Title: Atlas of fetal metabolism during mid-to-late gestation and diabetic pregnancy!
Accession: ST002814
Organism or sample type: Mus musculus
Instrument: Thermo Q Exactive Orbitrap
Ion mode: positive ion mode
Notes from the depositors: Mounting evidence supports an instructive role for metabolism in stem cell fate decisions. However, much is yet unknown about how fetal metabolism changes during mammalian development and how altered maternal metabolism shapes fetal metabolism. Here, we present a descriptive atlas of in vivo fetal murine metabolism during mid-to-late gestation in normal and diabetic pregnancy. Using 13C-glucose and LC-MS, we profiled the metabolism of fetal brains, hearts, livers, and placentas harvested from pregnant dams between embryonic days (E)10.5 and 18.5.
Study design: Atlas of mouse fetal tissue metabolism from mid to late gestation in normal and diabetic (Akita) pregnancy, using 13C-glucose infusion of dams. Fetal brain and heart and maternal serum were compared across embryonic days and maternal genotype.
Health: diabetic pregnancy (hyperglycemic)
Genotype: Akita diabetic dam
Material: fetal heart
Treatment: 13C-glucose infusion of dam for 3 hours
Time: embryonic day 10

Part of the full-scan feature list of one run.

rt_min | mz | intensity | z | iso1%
10.39 | 118.052 | 5.7e3 | - | -
10.39 | 159.124 | 5.5e3 | - | -
10.39 | 83.061 | 5.3e3 | - | -
10.44 | 612.128 | 7.3e4 | - | -
10.44 | 277.103 | 7.2e4 | - | -
10.44 | 195.025 | 6.5e4 | - | -
10.44 | 212.064 | 5.8e4 | - | -
10.44 | 134.967 | 5.3e4 | - | -
10.44 | 262.051 | 4.0e4 | - | -
10.44 | 212.180 | 3.5e4 | - | -
10.44 | 211.003 | 3.4e4 | - | -
10.44 | 755.097 | 2.7e4 | - | -
10.44 | 252.029 | 2.7e4 | - | -
10.44 | 613.200 | 2.6e4 | - | -
10.44 | 212.055 | 2.6e4 | - | -
10.44 | 293.002 | 2.5e4 | - | -
10.44 | 308.980 | 2.1e4 | - | -
10.44 | 236.052 | 1.9e4 | - | -
10.44 | 152.092 | 1.9e4 | - | -
10.44 | 342.202 | 1.4e4 | - | -
10.44 | 171.138 | 1.2e4 | - | -
10.44 | 452.322 | 1.2e4 | - | -
10.44 | 173.117 | 8.3e3 | - | -
10.44 | 143.155 | 7.1e3 | - | -
10.44 | 206.103 | 7.1e3 | - | -
10.44 | 202.144 | 6.9e3 | - | -
10.44 | 354.285 | 6.9e3 | - | -
10.44 | 216.160 | 6.8e3 | - | -
10.44 | 224.129 | 6.4e3 | - | -
10.44 | 200.165 | 6.3e3 | - | -
10.44 | 225.123 | 6.2e3 | - | -
10.44 | 226.098 | 6.1e3 | - | -
10.44 | 286.201 | 6.0e3 | - | -
10.44 | 150.027 | 5.5e3 | - | -
10.44 | 271.227 | 5.5e3 | - | -
10.44 | 170.129 | 5.5e3 | - | -
10.44 | 279.093 | 5.5e3 | - | -
10.44 | 185.118 | 5.3e3 | - | -
10.44 | 214.180 | 5.0e3 | - | -
10.50 | 733.109 | 1.1e5 | 1 | 26
10.50 | 263.088 | 7.9e4 | - | -
10.50 | 168.990 | 5.9e4 | - | -
10.50 | 186.016 | 3.7e4 | - | -
10.50 | 190.972 | 2.5e4 | - | -
10.50 | 556.138 | 2.1e4 | - | -
10.50 | 212.137 | 2.0e4 | - | -
10.50 | 853.062 | 1.3e4 | - | -
10.50 | 245.077 | 9.1e3 | - | -
10.50 | 172.000 | 7.0e3 | - | -
10.50 | 201.124 | 6.2e3 | - | -
10.50 | 206.139 | 6.0e3 | - | -
10.50 | 221.074 | 5.9e3 | - | -
10.50 | 165.071 | 5.8e3 | - | -
10.50 | 217.180 | 5.2e3 | - | -
10.56 | 248.077 | 5.5e4 | - | -
10.56 | 831.077 | 4.0e4 | 1 | 32
10.56 | 268.992 | 2.4e4 | - | -
10.56 | 79.014 | 1.4e4 | - | -
10.56 | 184.036 | 1.2e4 | - | -
10.56 | 222.097 | 9.0e3 | - | -
10.56 | 257.169 | 8.2e3 | - | -
10.61 | 212.060 | 8.0e4 | - | -
10.61 | 249.072 | 4.0e4 | - | -
10.61 | 212.117 | 1.6e4 | - | -
10.61 | 202.958 | 1.2e4 | - | -
10.61 | 139.979 | 1.0e4 | - | -
10.61 | 200.019 | 9.7e3 | - | -
10.61 | 183.102 | 6.5e3 | - | -
10.66 | 137.983 | 1.8e5 | - | -
10.66 | 252.977 | 1.7e5 | - | -
10.66 | 248.022 | 1.3e5 | - | -
10.66 | 133.028 | 1.1e5 | - | -
10.66 | 176.962 | 1.0e5 | - | -
10.66 | 257.933 | 1.0e5 | - | -
10.66 | 193.988 | 4.8e4 | - | -
10.66 | 240.906 | 3.5e4 | - | -
10.66 | 235.951 | 3.5e4 | - | -
10.66 | 367.971 | 3.0e4 | - | -
10.66 | 372.926 | 2.5e4 | - | -
10.66 | 153.957 | 2.2e4 | - | -
10.66 | 278.862 | 1.9e4 | - | -
10.66 | 230.995 | 1.8e4 | - | -
10.66 | 292.942 | 1.8e4 | - | -
10.66 | 290.073 | 1.5e4 | - | -
10.66 | 179.010 | 1.5e4 | - | -
10.66 | 254.973 | 1.5e4 | - | -
10.66 | 448.909 | 1.5e4 | - | -
10.66 | 273.907 | 1.4e4 | - | -
10.66 | 374.942 | 1.3e4 | - | -
10.66 | 276.965 | 1.3e4 | - | -
10.66 | 390.919 | 1.2e4 | - | -
10.66 | 377.882 | 1.2e4 | - | -
10.66 | 254.939 | 1.1e4 | - | -
10.66 | 431.892 | 1.1e4 | - | -
10.66 | 464.887 | 1.1e4 | - | -
10.66 | 333.969 | 1.1e4 | - | -
10.66 | 212.120 | 1.1e4 | - | -
10.66 | 120.957 | 1.0e4 | - | -
10.66 | 453.864 | 9.9e3 | - | -
10.66 | 379.896 | 9.9e3 | - | -
10.66 | 212.069 | 9.5e3 | - | -
10.66 | 120.967 | 9.3e3 | - | -
10.66 | 226.046 | 9.1e3 | - | -
10.66 | 217.989 | 8.8e3 | - | -
10.66 | 256.880 | 8.4e3 | - | -
10.66 | 338.924 | 8.4e3 | - | -
10.66 | 254.066 | 8.2e3 | - | -
10.66 | 236.985 | 7.9e3 | - | -
10.66 | 262.144 | 7.4e3 | - | -
10.66 | 313.937 | 7.4e3 | - | -
10.66 | 349.892 | 6.7e3 | - | -
10.66 | 357.924 | 6.4e3 | - | -
10.66 | 224.940 | 6.1e3 | - | -
10.66 | 240.171 | 5.4e3 | - | -
10.66 | 220.916 | 5.2e3 | - | -
10.72 | 142.939 | 1.9e5 | - | -
10.72 | 185.129 | 7.8e4 | 2 | 17
10.72 | 198.944 | 6.7e4 | - | -
10.72 | 262.888 | 6.3e4 | - | -
10.72 | 502.003 | 4.3e4 | 1 | 16
10.72 | 260.001 | 3.9e4 | - | -
10.72 | 158.913 | 3.9e4 | - | -
10.72 | 192.051 | 3.6e4 | - | -
10.72 | 244.024 | 3.0e4 | - | -
10.72 | 183.965 | 2.9e4 | - | -
10.72 | 218.975 | 2.4e4 | - | -
10.72 | 202.998 | 1.8e4 | - | -
10.72 | 397.103 | 1.4e4 | - | -
10.72 | 227.030 | 1.3e4 | - | -
10.72 | 484.976 | 1.1e4 | - | -
10.72 | 395.874 | 8.7e3 | - | -
10.72 | 473.976 | 7.7e3 | - | -
10.72 | 382.837 | 7.4e3 | - | -
10.72 | 433.888 | 7.3e3 | - | -
10.72 | 317.991 | 6.6e3 | - | -
10.72 | 189.149 | 6.0e3 | - | -
10.72 | 382.883 | 5.9e3 | - | -
10.72 | 304.906 | 4.7e3 | - | -
10.77 | 157.170 | 5.8e4 | 1 | 9
10.77 | 354.026 | 2.0e4 | - | -
10.77 | 318.893 | 1.8e4 | - | -
10.77 | 300.974 | 1.8e4 | - | -
10.77 | 316.952 | 1.7e4 | - | -
10.77 | 310.009 | 1.3e4 | - | -
10.77 | 506.959 | 1.3e4 | - | -
10.77 | 210.061 | 1.2e4 | - | -
10.77 | 274.032 | 1.0e4 | - | -
10.77 | 226.035 | 9.7e3 | - | -
10.77 | 221.008 | 9.4e3 | - | -
10.77 | 240.050 | 8.9e3 | - | -
10.77 | 220.082 | 8.8e3 | - | -
10.77 | 144.935 | 8.1e3 | - | -
10.77 | 438.843 | 6.3e3 | - | -
10.77 | 373.902 | 6.1e3 | - | -
10.77 | 239.971 | 5.9e3 | - | -
10.77 | 322.947 | 5.4e3 | - | -
10.83 | 179.129 | 6.1e4 | 2 | 21
10.83 | 164.921 | 3.5e4 | - | -
10.83 | 224.979 | 2.1e4 | - | -
10.83 | 262.897 | 2.0e4 | - | -
10.83 | 240.915 | 1.7e4 | - | -
10.83 | 264.072 | 1.4e4 | - | -
10.83 | 215.016 | 1.4e4 | - | -
10.83 | 240.957 | 1.3e4 | - | -
10.83 | 157.036 | 1.2e4 | - | -
10.83 | 180.895 | 9.2e3 | - | -
10.83 | 297.907 | 9.0e3 | - | -
10.83 | 223.945 | 8.9e3 | - | -
10.83 | 239.923 | 7.5e3 | - | -
10.83 | 452.004 | 6.6e3 | - | -
10.83 | 238.092 | 6.1e3 | - | -
10.83 | 299.950 | 6.0e3 | - | -
10.83 | 547.972 | 5.4e3 | - | -
10.83 | 288.196 | 4.5e3 | - | -
10.83 | 157.134 | 3.9e3 | - | -
10.89 | 616.177 | 1.6e4 | - | -
10.89 | 138.066 | 4.9e3 | - | -
10.95 | 191.139 | 1.9e5 | 1 | 8
10.95 | 606.085 | 2.4e4 | 1 | 34
10.95 | 174.160 | 8.2e3 | - | -
10.95 | 213.122 | 7.0e3 | - | -
11.00 | 115.087 | 2.4e5 | 1 | 6
11.00 | 344.185 | 1.9e4 | - | -
11.00 | 70.066 | 1.2e4 | - | -
11.00 | 221.017 | 1.2e4 | - | -
11.00 | 177.087 | 8.3e3 | - | -
11.00 | 177.958 | 7.5e3 | - | -
11.00 | 204.007 | 7.2e3 | - | -
11.00 | 198.906 | 6.3e3 | - | -
11.00 | 236.899 | 6.3e3 | - | -
11.00 | 236.995 | 5.4e3 | - | -
11.00 | 275.026 | 5.1e3 | - | -
11.00 | 167.107 | 4.4e3 | - | -
11.00 | 377.927 | 3.9e3 | - | -
11.06 | 155.079 | 8.4e4 | - | -
11.06 | 220.925 | 3.4e4 | - | -
11.06 | 262.907 | 2.2e4 | - | -
11.06 | 134.095 | 2.0e4 | - | -
11.06 | 163.108 | 2.0e4 | - | -
11.06 | 177.061 | 2.0e4 | - | -
11.06 | 133.103 | 1.5e4 | - | -
11.06 | 300.892 | 1.5e4 | - | -
11.06 | 275.038 | 1.2e4 | - | -
11.06 | 316.961 | 9.7e3 | - | -
11.06 | 195.059 | 9.4e3 | - | -
11.06 | 196.093 | 9.1e3 | - | -
11.06 | 253.056 | 9.0e3 | - | -
11.06 | 171.053 | 8.4e3 | - | -
11.06 | 253.097 | 7.7e3 | - | -
11.06 | 243.158 | 7.4e3 | - | -
11.06 | 183.975 | 7.2e3 | - | -
11.06 | 399.145 | 6.6e3 | - | -
11.06 | 319.899 | 6.4e3 | - | -
11.06 | 322.965 | 5.9e3 | - | -
11.06 | 252.063 | 5.7e3 | - | -
11.06 | 341.003 | 5.0e3 | - | -
11.06 | 380.858 | 4.9e3 | - | -
11.06 | 277.967 | 4.6e3 | - | -
11.06 | 128.082 | 4.6e3 | - | -
11.06 | 346.982 | 4.3e3 | - | -
11.13 | 142.948 | 1.6e5 | - | -
11.13 | 218.984 | 5.1e4 | - | -
11.13 | 240.925 | 2.6e4 | - | -
11.13 | 133.138 | 1.4e4 | - | -
11.13 | 297.917 | 1.3e4 | - | -
11.13 | 244.034 | 1.0e4 | - | -
11.13 | 483.992 | 8.3e3 | - | -
11.13 | 290.035 | 7.4e3 | - | -
11.13 | 280.984 | 7.2e3 | - | -
11.13 | 340.884 | 6.5e3 | - | -
11.13 | 404.865 | 5.8e3 | - | -
11.13 | 278.881 | 5.4e3 | - | -
11.13 | 296.961 | 5.2e3 | - | -
11.13 | 256.899 | 4.3e3 | - | -
11.13 | 178.903 | 4.2e3 | - | -
11.18 | 189.135 | 2.0e5 | 1 | 6
11.18 | 217.950 | 4.2e4 | - | -
11.18 | 306.093 | 3.7e4 | - | -
11.18 | 158.922 | 2.4e4 | - | -
11.18 | 242.999 | 1.9e4 | - | -
11.18 | 328.075 | 1.7e4 | - | -
11.18 | 260.011 | 1.6e4 | - | -
11.18 | 354.036 | 1.3e4 | - | -
11.18 | 242.907 | 9.4e3 | - | -
11.18 | 303.921 | 7.9e3 | - | -
11.18 | 195.969 | 6.0e3 | - | -
11.18 | 275.935 | 4.9e3 | - | -
11.24 | 203.007 | 6.8e4 | - | -
11.24 | 428.276 | 1.9e4 | 1 | 23
11.24 | 205.005 | 1.0e4 | - | -
11.24 | 186.912 | 8.0e3 | - | -
11.24 | 186.197 | 4.4e3 | - | -
11.24 | 432.888 | 4.1e3 | - | -
11.30 | 284.197 | 8.8e4 | 1 | 13
11.30 | 183.111 | 2.3e4 | - | -
11.30 | 339.264 | 1.6e4 | - | -
11.30 | 180.904 | 1.3e4 | - | -
11.30 | 281.087 | 7.9e3 | - | -
11.30 | 327.337 | 7.3e3 | - | -
11.30 | 238.899 | 6.6e3 | - | -
11.30 | 372.216 | 6.4e3 | - | -
11.30 | 212.034 | 6.2e3 | - | -
11.30 | 161.107 | 5.3e3 | - | -
11.30 | 156.991 | 4.7e3 | - | -
11.30 | 78.956 | 4.7e3 | - | -
11.30 | 184.920 | 4.3e3 | - | -
11.30 | 124.004 | 3.9e3 | - | -
11.36 | 137.071 | 5.9e4 | 1 | 7
11.36 | 164.930 | 5.3e4 | - | -
11.36 | 128.954 | 4.3e4 | - | -
11.36 | 201.973 | 2.5e4 | - | -
11.36 | 144.928 | 2.3e4 | - | -
11.36 | 223.955 | 2.2e4 | - | -
11.36 | 162.929 | 2.0e4 | - | -
11.36 | 120.973 | 2.0e4 | - | -
11.36 | 424.102 | 1.9e4 | - | -
11.36 | 239.933 | 1.6e4 | - | -
11.36 | 186.944 | 1.6e4 | - | -
11.36 | 216.171 | 1.6e4 | - | -
11.36 | 202.922 | 1.6e4 | - | -
11.36 | 222.921 | 1.3e4 | - | -
11.36 | 168.946 | 1.2e4 | - | -
11.36 | 205.093 | 8.6e3 | - | -
11.36 | 358.234 | 8.0e3 | - | -
11.36 | 176.924 | 6.2e3 | - | -
11.36 | 306.075 | 5.8e3 | - | -
11.36 | 302.966 | 4.7e3 | - | -
11.36 | 123.007 | 4.0e3 | - | -
11.36 | 226.937 | 4.0e3 | - | -
11.36 | 179.011 | 3.8e3 | - | -
11.42 | 75.056 | 7.0e3 | - | -
11.42 | 203.151 | 6.9e3 | - | -
11.42 | 304.937 | 4.4e3 | - | -
11.42 | 166.975 | 4.3e3 | - | -
11.48 | 212.126 | 2.5e4 | - | -
11.48 | 203.956 | 1.7e4 | - | -
11.48 | 274.057 | 1.0e4 | - | -
11.48 | 136.950 | 7.0e3 | - | -
11.48 | 218.896 | 3.9e3 | - | -
11.48 | 240.998 | 3.9e3 | - | -
11.54 | 273.960 | 5.5e3 | - | -
11.54 | 137.981 | 4.4e3 | - | -
11.54 | 100.025 | 4.1e3 | - | -
11.54 | 195.974 | 4.0e3 | - | -
11.60 | 625.007 | 1.9e4 | - | -
11.60 | 604.088 | 1.9e4 | - | -
11.60 | 422.036 | 1.9e4 | - | -
11.60 | 581.042 | 1.2e4 | - | -
11.60 | 609.045 | 7.3e3 | - | -
11.60 | 606.035 | 6.2e3 | - | -
11.60 | 239.964 | 5.8e3 | - | -
11.66 | 598.068 | 2.1e5 | 1 | 27
11.66 | 603.025 | 6.3e4 | 1 | 26
11.66 | 405.009 | 4.3e4 | - | -
11.66 | 212.177 | 3.1e4 | - | -
11.66 | 601.078 | 2.0e4 | 1 | 37
11.66 | 255.098 | 1.3e4 | - | -
11.66 | 618.991 | 8.3e3 | - | -
11.66 | 402.876 | 6.2e3 | - | -
11.66 | 142.052 | 5.5e3 | - | -
11.66 | 116.002 | 5.0e3 | - | -
11.66 | 274.994 | 4.7e3 | - | -
11.66 | 271.227 | 4.6e3 | - | -
11.72 | 74.097 | 9.6e4 | - | -
11.72 | 143.049 | 6.6e3 | - | -
11.72 | 250.994 | 4.7e3 | - | -
11.78 | 212.020 | 2.0e4 | - | -
11.78 | 380.894 | 8.3e3 | - | -
11.78 | 324.899 | 7.2e3 | - | -
11.78 | 246.922 | 6.6e3 | - | -
11.78 | 118.100 | 5.0e3 | - | -
11.78 | 79.030 | 4.6e3 | - | -
11.84 | 246.181 | 1.5e5 | 1 | 13
11.84 | 302.917 | 1.0e4 | - | -
11.84 | 115.123 | 7.1e3 | - | -
11.84 | 295.973 | 6.7e3 | - | -
11.84 | 320.928 | 6.6e3 | - | -
11.90 | 325.161 | 6.7e4 | 1 | 13
11.90 | 347.142 | 1.5e4 | - | -
11.90 | 487.213 | 1.2e4 | - | -
11.90 | 82.014 | 4.8e3 | - | -
11.90 | 167.047 | 4.4e3 | - | -
11.90 | 189.149 | 4.1e3 | - | -
11.95 | 84.081 | 3.9e4 | - | -
11.95 | 212.137 | 1.7e4 | - | -
11.95 | 204.134 | 1.1e4 | - | -
11.95 | 523.998 | 8.0e3 | - | -
11.95 | 291.024 | 8.0e3 | - | -
11.95 | 206.103 | 5.9e3 | - | -
11.95 | 315.150 | 5.2e3 | - | -
12.02 | 147.093 | 1.4e5 | 1 | 11
12.02 | 147.160 | 9.9e4 | - | -
12.02 | 147.118 | 6.1e4 | - | -
12.02 | 209.075 | 5.2e4 | 1 | 12
12.02 | 212.106 | 5.1e4 | - | -
12.02 | 147.137 | 3.7e4 | - | -
12.02 | 289.054 | 3.2e4 | - | -
12.02 | 267.059 | 3.1e4 | - | -
12.02 | 147.139 | 2.8e4 | - | -
12.02 | 359.164 | 2.3e4 | - | -
12.02 | 231.069 | 2.2e4 | - | -
12.02 | 139.123 | 1.9e4 | - | -
12.02 | 363.047 | 1.5e4 | - | -
12.02 | 469.016 | 1.3e4 | - | -
12.02 | 280.163 | 1.2e4 | - | -
12.02 | 311.036 | 1.1e4 | - | -
12.02 | 351.046 | 1.0e4 | - | -
12.02 | 399.145 | 8.3e3 | - | -
12.02 | 226.180 | 8.2e3 | - | -
12.02 | 368.060 | 8.2e3 | - | -
12.02 | 435.159 | 8.1e3 | - | -
12.02 | 143.107 | 8.1e3 | - | -
12.02 | 380.171 | 8.0e3 | - | -
12.02 | 291.079 | 7.9e3 | - | -
12.02 | 215.103 | 6.6e3 | - | -
12.02 | 284.077 | 6.1e3 | - | -
12.02 | 156.139 | 5.3e3 | - | -
12.02 | 213.124 | 5.0e3 | - | -
12.02 | 206.139 | 4.9e3 | - | -
12.02 | 284.295 | 4.7e3 | - | -
12.02 | 116.107 | 4.5e3 | - | -
12.07 | 191.077 | 2.1e5 | 1 | 7
12.07 | 293.218 | 2.0e5 | 1 | 12
12.07 | 148.110 | 1.2e5 | 1 | 5
12.07 | 191.103 | 9.9e4 | 1 | 7
12.07 | 315.200 | 6.3e4 | - | -
12.07 | 267.113 | 6.2e4 | 1 | 12
12.07 | 212.062 | 6.1e4 | - | -
12.07 | 251.135 | 6.1e4 | 1 | 20
12.07 | 315.188 | 5.8e4 | 1 | 22
12.07 | 226.086 | 5.8e4 | - | -
12.07 | 185.069 | 5.5e4 | - | -
12.07 | 212.131 | 5.3e4 | - | -
12.07 | 210.109 | 5.0e4 | - | -
12.07 | 173.109 | 4.9e4 | - | -
12.07 | 129.103 | 4.2e4 | - | -
12.07 | 267.072 | 4.1e4 | - | -
12.07 | 213.095 | 3.6e4 | - | -
12.07 | 331.165 | 3.5e4 | - | -
12.07 | 369.056 | 3.4e4 | - | -
